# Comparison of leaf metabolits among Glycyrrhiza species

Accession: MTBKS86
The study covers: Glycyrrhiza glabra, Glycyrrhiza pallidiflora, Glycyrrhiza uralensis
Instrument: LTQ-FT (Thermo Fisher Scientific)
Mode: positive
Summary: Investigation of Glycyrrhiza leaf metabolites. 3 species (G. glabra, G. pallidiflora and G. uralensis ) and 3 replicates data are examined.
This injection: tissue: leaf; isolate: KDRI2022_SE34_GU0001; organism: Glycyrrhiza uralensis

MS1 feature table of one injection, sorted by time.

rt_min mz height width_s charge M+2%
24.33 621.180 2.1e4 13 - -
24.33 236.184 1.7e4 42 - -
24.33 407.210 1.6e4 6 - -
24.36 351.105 4.2e4 10 - -
24.36 867.215 2.9e4 18 1 21
24.36 287.110 2.8e4 10 - -
24.38 380.032 5.2e4 18 1 14
24.38 377.042 3.8e4 49 - -
24.38 411.151 3.0e4 11 - -
24.38 384.222 2.9e4 5 - -
24.38 406.196 2.1e4 11 - -
24.38 311.995 1.6e4 6 - -
24.41 767.238 2.6e4 10 1 -
24.41 469.354 1.9e4 46 - -
24.44 786.341 2.4e4 10 - -
24.44 777.352 1.6e4 7 - -
24.44 349.089 1.5e4 7 - -
24.46 384.223 9.7e4 9 1 -
24.46 389.178 8.0e4 11 - -
24.46 745.253 3.9e4 11 1 -
24.46 367.197 3.8e4 9 - -
24.46 740.298 3.5e4 9 1 -
24.46 379.039 2.7e4 99 - -
24.46 733.387 2.5e4 7 - -
24.46 755.370 2.0e4 9 - -
24.46 384.213 1.9e4 9 - -
24.49 379.064 6.5e4 19 1 -
24.49 374.108 6.3e4 19 1 -
24.49 422.196 5.5e4 8 1 -
24.49 367.196 3.5e4 10 - -
24.49 730.184 1.8e4 15 1 -
24.49 761.218 1.7e4 11 - -
24.53 595.144 3.6e4 24 - -
24.53 309.999 3.5e4 14 - -
24.56 779.201 8.1e4 10 1 -
24.56 757.182 5.8e4 10 1 -
24.59 757.205 4.7e4 10 1 -
24.59 779.186 2.0e4 10 - -
24.59 779.161 1.6e4 8 1 -
24.66 420.180 6.0e4 35 - -
24.66 393.079 1.6e4 8 - -
24.66 716.240 1.5e4 11 - -
24.69 612.193 9.0e4 12 1 -
24.69 617.148 7.9e4 12 1 -
24.74 633.143 5.4e4 10 1 -
24.74 611.136 1.8e4 9 1 -
24.76 374.135 3.7e4 12 1 -
24.76 730.256 3.6e4 9 - -
24.76 735.212 3.4e4 9 1 -
24.76 379.090 3.1e4 12 1 -
24.76 374.141 2.4e4 13 - -
24.76 379.096 2.2e4 16 - -
24.76 515.210 2.0e4 10 - -
24.76 510.255 1.7e4 12 - -
24.79 235.181 8.8e4 6 - -
24.79 641.172 1.6e4 12 - -
24.81 411.199 2.8e4 7 - -
24.81 371.098 2.3e4 10 - -
24.81 685.186 2.1e4 9 - -
24.81 787.230 1.6e4 6 - -
24.84 713.157 9.7e4 12 1 4
24.84 329.075 3.8e4 7 - -
24.84 406.244 2.5e4 10 - -
24.84 743.168 1.9e4 12 - -
24.84 713.123 1.7e4 10 1 -
24.84 735.139 1.6e4 13 1 -
24.86 380.032 5.5e4 23 1 -
24.86 411.163 3.9e4 10 1 -
24.86 393.079 3.4e4 16 1 -
24.86 388.124 3.4e4 13 - -
24.86 406.207 3.2e4 9 - -
24.86 563.155 1.9e4 11 - -
24.86 713.143 1.7e4 10 - -
24.88 308.001 5.2e4 58 - -
24.88 236.184 1.6e4 25 - -
24.91 307.090 2.1e4 24 - -
24.93 329.075 5.5e4 16 - -
24.93 307.086 3.0e4 24 1 -
24.93 388.124 2.1e4 6 - -
24.93 635.160 2.0e4 16 - -
24.96 579.150 2.8e4 14 1 -
24.98 422.196 5.8e4 9 1 -
24.98 324.119 3.1e4 17 - -
25.00 271.188 2.4e4 46 - -
25.00 542.169 1.9e4 9 - -
25.00 329.157 1.5e4 9 - -
25.03 235.181 9.6e4 10 - -
25.03 578.227 6.2e4 18 1 -
25.03 311.995 1.5e4 25 - -
25.05 329.157 1.8e4 7 - -
25.05 813.210 1.5e4 10 - -
25.08 787.230 3.6e4 7 1 -
25.08 567.171 3.4e4 17 1 -
25.08 589.153 2.1e4 11 1 -
25.10 412.165 2.7e4 4 - -
25.12 407.210 5.2e4 6 - -
25.17 408.154 2.8e4 7 2 -
25.17 358.086 2.1e4 6 - -
25.17 205.579 1.7e4 4 - -
25.17 721.160 1.5e4 16 - -
25.19 406.196 8.3e4 11 1 -
25.19 815.302 6.6e4 8 1 -
25.19 411.159 6.2e4 13 - -
25.19 717.248 5.7e4 11 1 -
25.19 380.032 5.6e4 27 - -
25.19 227.128 5.5e4 11 - -
25.19 712.293 4.7e4 10 1 -
25.19 389.181 4.5e4 8 1 -
25.19 777.355 3.9e4 7 1 -
25.19 377.042 3.7e4 23 1 -
25.19 794.340 3.3e4 7 1 -
25.19 1021.287 3.1e4 8 1 -
25.19 473.133 3.0e4 10 - -
25.19 799.294 2.8e4 8 1 -
25.19 799.321 2.8e4 6 - -
25.19 1005.257 2.4e4 8 1 -
25.19 997.456 2.1e4 10 1 -
25.19 227.124 2.0e4 10 - -
25.19 311.995 1.6e4 18 - -
25.19 733.214 1.6e4 8 - -
25.19 203.101 1.5e4 8 - -
25.22 297.583 8.5e4 11 2 -
25.22 420.180 6.6e4 17 1 -
25.22 577.156 5.5e4 10 - -
25.22 297.581 4.3e4 11 - -
25.22 298.084 3.4e4 6 - -
25.22 511.147 3.3e4 8 2 -
25.22 358.087 3.3e4 6 2 -
25.22 794.367 3.1e4 8 1 -
25.22 297.575 2.8e4 11 - -
25.22 641.172 2.6e4 10 - -
25.22 924.237 2.4e4 11 - -
25.22 559.145 2.3e4 7 - -
25.22 205.578 2.2e4 7 - -
25.22 1203.440 2.2e4 13 1 -
25.22 308.574 2.1e4 14 - -
25.22 815.257 1.6e4 8 - -
25.22 1105.808 1.5e4 7 - -
25.24 297.577 9.3e4 10 2 -
25.24 298.078 6.6e4 10 - -
25.24 617.123 5.0e4 14 1 -
25.24 298.085 4.8e4 13 - -
25.24 617.138 4.5e4 13 1 -
25.24 309.998 4.3e4 17 - -
25.24 227.128 4.3e4 10 - -
25.24 297.586 3.9e4 11 2 -
25.24 297.573 2.9e4 11 - -
25.24 1118.723 2.1e4 39 - -
25.24 203.101 1.7e4 6 - -
25.24 359.749 1.7e4 21 - -
25.26 761.251 6.7e4 11 1 -
25.26 614.140 6.4e4 11 2 -
25.26 911.220 2.7e4 8 2 -
25.26 329.074 2.1e4 6 - -
25.26 457.113 1.9e4 13 - -
25.26 783.233 1.7e4 11 - -
25.26 475.124 1.6e4 10 - -
25.29 923.234 4.9e4 11 - -
25.29 778.278 1.6e4 11 - -
25.31 788.392 3.9e4 7 - -
25.31 388.124 3.0e4 7 - -
25.31 793.347 2.8e4 10 1 -
25.31 346.150 2.5e4 13 - -
25.31 771.366 1.8e4 9 - -
25.31 371.098 1.7e4 4 - -
25.31 393.079 1.6e4 14 - -
25.31 351.105 1.5e4 9 - -
25.33 999.333 7.3e4 9 1 13
25.33 706.304 4.5e4 9 - -
25.33 383.191 4.4e4 6 - -
25.33 508.239 3.7e4 9 - -
25.33 711.259 2.9e4 9 - -
25.33 508.152 2.8e4 7 - -
25.33 987.239 2.5e4 13 - -
25.33 681.167 2.4e4 23 - -
25.33 813.210 1.9e4 9 - -
25.33 999.266 1.5e4 7 - -
25.36 309.998 4.2e4 63 - -
25.36 513.194 3.3e4 10 - -
25.36 787.343 2.4e4 9 1 -
25.36 733.289 2.4e4 7 - -
25.36 593.256 1.7e4 7 - -
25.38 775.264 8.2e4 10 1 -
25.38 400.207 8.0e4 12 1 -
25.38 770.309 7.0e4 10 1 -
25.38 765.376 6.3e4 9 1 -
25.38 400.214 6.2e4 10 - -
25.38 405.162 5.5e4 12 1 -
25.38 405.169 4.9e4 12 - -
25.38 787.318 4.4e4 7 1 -
25.38 782.362 4.4e4 7 1 -
25.38 491.213 4.0e4 10 - -
25.38 393.079 3.6e4 6 1 -
25.38 782.388 3.2e4 7 1 -
25.38 991.466 2.6e4 9 1 -
25.38 609.182 2.3e4 9 - -
25.38 1002.009 2.1e4 4 - -
25.38 770.294 1.7e4 9 - -
25.38 295.102 1.6e4 7 - -
25.41 791.259 2.8e4 10 - -
